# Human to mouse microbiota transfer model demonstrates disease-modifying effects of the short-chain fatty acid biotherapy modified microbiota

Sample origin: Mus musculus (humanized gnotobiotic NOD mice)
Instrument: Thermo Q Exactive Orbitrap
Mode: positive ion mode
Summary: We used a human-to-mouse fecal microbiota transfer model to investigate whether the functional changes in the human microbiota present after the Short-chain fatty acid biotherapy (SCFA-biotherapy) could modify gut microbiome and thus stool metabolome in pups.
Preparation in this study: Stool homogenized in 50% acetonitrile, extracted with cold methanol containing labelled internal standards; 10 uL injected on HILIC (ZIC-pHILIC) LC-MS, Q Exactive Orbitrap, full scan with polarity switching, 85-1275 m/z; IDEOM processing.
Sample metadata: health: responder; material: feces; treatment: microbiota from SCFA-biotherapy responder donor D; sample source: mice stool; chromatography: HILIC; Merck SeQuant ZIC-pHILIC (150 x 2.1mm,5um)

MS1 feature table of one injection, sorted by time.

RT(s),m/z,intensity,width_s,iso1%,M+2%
771,210.098,1.2e6,14,-,-
772,196.059,1.5e6,31,-,-
772,418.197,1.5e6,15,-,-
773,426.210,2.6e6,15,-,-
773,184.072,2.4e6,20,-,-
773,296.919,2.2e6,45,-,-
773,267.098,1.4e6,15,-,-
773,252.929,1.4e6,5,-,-
773,317.218,1.2e6,15,-,-
773,262.069,1.2e6,12,-,-
774,174.087,4.8e6,13,-,-
774,350.096,3.5e6,17,-,-
774,226.082,2.2e6,15,-,-
774,188.092,1.8e6,27,-,-
774,238.192,1.4e6,25,-,-
774,212.936,1.2e6,28,-,-
775,129.102,2.6e6,21,-,-
775,175.080,1.7e6,26,-,-
775,376.173,1.2e6,19,-,-
775,316.188,1.1e6,14,-,-
776,290.137,3.9e6,43,-,-
776,391.186,3.5e6,15,-,-
776,375.235,1.4e6,11,-,-
776,314.170,1.2e6,8,-,-
776,281.635,1.2e6,10,-,-
777,492.169,3.5e6,19,-,-
777,146.128,2.5e6,11,-,-
777,176.100,1.7e6,10,-,-
777,476.330,1.6e6,32,-,-
777,297.119,1.6e6,18,-,-
777,330.149,1.6e6,19,-,-
777,221.122,1.5e6,27,-,-
777,305.084,1.2e6,26,-,-
777,406.130,1.1e6,7,-,-
778,356.157,3.9e6,16,-,-
778,304.102,2.2e6,22,-,-
778,128.948,1.7e6,5,-,-
778,242.102,1.4e6,7,-,-
778,273.181,1.4e6,8,-,-
778,201.124,1.3e6,16,-,-
778,219.097,1.3e6,15,-,-
778,351.251,1.2e6,33,-,-
778,329.117,1.2e6,19,-,-
778,302.122,1.2e6,19,-,-
778,205.091,1.1e6,14,-,-
779,196.097,4.5e6,12,-,-
779,285.128,2.9e6,16,-,-
779,387.178,1.9e6,9,-,-
779,147.115,1.3e6,12,-,-
779,273.108,1.2e6,15,-,-
779,380.901,1.2e6,15,-,-
780,160.078,4.6e6,12,-,-
780,569.170,2.2e6,16,-,-
780,178.582,1.5e6,12,-,-
780,283.123,1.4e6,16,-,-
780,215.103,1.2e6,12,-,-
781,202.108,3.0e6,31,-,-
781,202.096,2.5e6,34,-,-
781,261.109,2.3e6,24,-,-
781,347.194,1.5e6,16,-,-
781,347.096,3.7e6,66,-,-
781,160.104,2.7e6,5,-,-
781,203.103,2.6e6,18,-,-
781,332.193,2.6e6,19,-,-
781,300.107,1.7e6,18,-,-
781,160.167,1.5e6,12,-,-
781,365.201,1.2e6,15,-,-
781,211.020,1.1e6,11,-,-
781,367.028,1.1e6,15,-,-
782,275.136,3.5e6,17,-,-
782,227.064,3.4e6,34,-,-
782,345.046,3.4e6,15,-,-
782,161.092,2.9e6,18,-,-
782,269.112,2.6e6,31,-,-
782,123.044,2.4e6,14,-,-
782,88.076,2.4e6,15,-,-
782,306.106,1.7e6,15,-,-
782,188.103,1.6e6,25,-,-
782,119.049,1.4e6,17,-,-
782,147.085,1.4e6,13,-,-
782,209.129,1.1e6,14,-,-
783,323.064,4.6e6,14,-,-
783,308.135,3.5e6,45,-,-
783,198.076,2.9e6,32,-,-
783,226.046,2.6e6,16,-,-
783,258.134,2.3e6,15,-,-
783,146.138,2.2e6,14,-,-
783,349.111,2.1e6,35,-,-
783,232.119,1.9e6,21,-,-
783,204.098,1.8e6,25,-,-
783,147.077,1.5e6,22,-,-
783,344.134,1.5e6,8,-,-
783,146.095,1.4e6,12,-,-
783,175.058,1.1e6,15,-,-
784,248.027,2.5e6,14,-,-
784,204.064,1.9e6,18,-,-
784,233.114,1.6e6,12,-,-
784,386.180,1.2e6,10,-,-
785,192.109,3.5e6,17,-,-
785,218.139,2.6e6,18,-,-
785,347.125,1.9e6,34,-,-
785,439.187,1.5e6,15,-,-
787,220.082,3.8e6,20,-,-
787,225.037,2.3e6,13,-,-
787,331.198,1.6e6,11,-,-
787,348.126,1.1e6,23,-,-
788,216.098,1.1e6,36,-,-
789,320.145,3.9e6,39,-,-
789,173.043,1.4e6,33,-,-
789,231.098,1.3e6,43,-,-
789,311.123,1.1e6,31,-,-
790,281.150,4.4e6,15,26,-
790,296.135,2.5e6,53,-,-
790,144.102,1.5e6,13,-,-
790,260.149,1.5e6,18,-,-
790,395.063,1.5e6,22,-,-
790,408.119,2.8e6,20,-,-
790,435.055,2.0e6,18,-,-
790,298.102,2.0e6,26,-,-
790,345.178,1.1e6,15,-,-
791,216.087,3.4e6,45,-,-
791,357.179,2.7e6,18,-,-
791,274.188,2.6e6,18,-,-
791,415.170,1.7e6,29,39,-
792,390.107,3.0e6,20,-,-
792,176.111,1.8e6,15,-,-
792,375.199,1.2e6,14,-,-
793,188.036,2.3e6,16,-,-
793,413.073,1.9e6,21,-,-
793,244.118,1.1e6,22,-,-
793,314.109,1.1e6,18,-,-
794,201.088,2.2e6,27,-,-
794,239.151,2.0e6,16,-,-
794,418.196,1.2e6,15,-,-
795,172.067,1.2e6,16,-,-
796,287.124,3.3e6,27,-,-
796,286.176,2.0e6,16,-,-
796,127.069,1.8e6,26,-,-
796,180.077,1.7e6,13,-,-
796,246.061,1.3e6,12,-,-
797,190.119,4.4e6,14,-,-
797,362.144,3.7e6,19,-,-
797,197.090,3.3e6,22,-,-
797,217.155,2.1e6,21,-,-
797,701.211,1.6e6,14,-,-
797,259.141,1.3e6,27,-,-
797,313.115,1.2e6,16,-,-
797,329.147,1.2e6,18,-,-
797,302.087,1.1e6,22,-,-
799,172.120,1.6e6,68,-,-
799,320.104,1.3e6,36,-,-
799,380.182,1.1e6,26,-,-
799,340.187,1.1e6,18,-,-
800,275.161,2.1e6,29,-,-
800,262.092,1.1e6,34,-,-
801,267.135,3.4e6,19,21,-
801,194.103,3.1e6,25,-,-
801,301.103,2.3e6,25,-,-
801,386.166,1.4e6,22,-,-
801,246.182,2.4e6,19,-,-
801,374.240,1.9e6,18,-,-
801,332.096,1.4e6,24,-,-
801,833.255,1.3e6,14,-,-
803,256.093,2.7e6,25,-,-
803,281.112,1.5e6,21,-,-
803,280.212,1.1e6,25,-,-
804,289.139,2.3e6,17,-,-
805,248.113,4.1e6,68,-,-
806,660.279,2.1e6,29,40,-
806,401.167,1.4e6,27,-,-
806,355.187,1.2e6,16,-,-
806,475.239,1.2e6,14,78,-
806,432.173,1.1e6,24,-,-
807,255.146,5.1e6,18,13,-
807,319.151,4.9e6,19,-,-
807,296.100,2.3e6,17,-,-
807,310.115,1.9e6,22,-,-
807,828.299,1.2e6,13,-,-
807,253.155,1.1e6,24,-,-
807,262.069,1.1e6,15,-,-
808,399.261,3.4e6,14,20,-
808,314.146,2.1e6,18,-,-
808,247.093,1.9e6,28,-,-
808,294.145,1.6e6,16,-,-
808,351.129,1.4e6,32,-,-
808,375.177,1.1e6,25,-,-
809,351.158,2.1e6,18,30,-
809,265.128,1.3e6,15,-,-
809,347.157,1.3e6,29,-,-
810,366.064,1.6e6,21,-,-
810,211.606,1.1e6,17,-,-
811,370.197,3.7e6,18,22,-
811,354.203,1.1e6,18,-,-
812,318.131,3.1e6,43,-,-
812,307.100,1.5e6,27,-,-
812,332.164,1.5e6,16,-,-
812,158.093,1.2e6,19,-,-
812,263.074,1.1e6,22,-,-
812,408.234,1.1e6,22,-,-
812,360.166,1.6e6,27,-,-
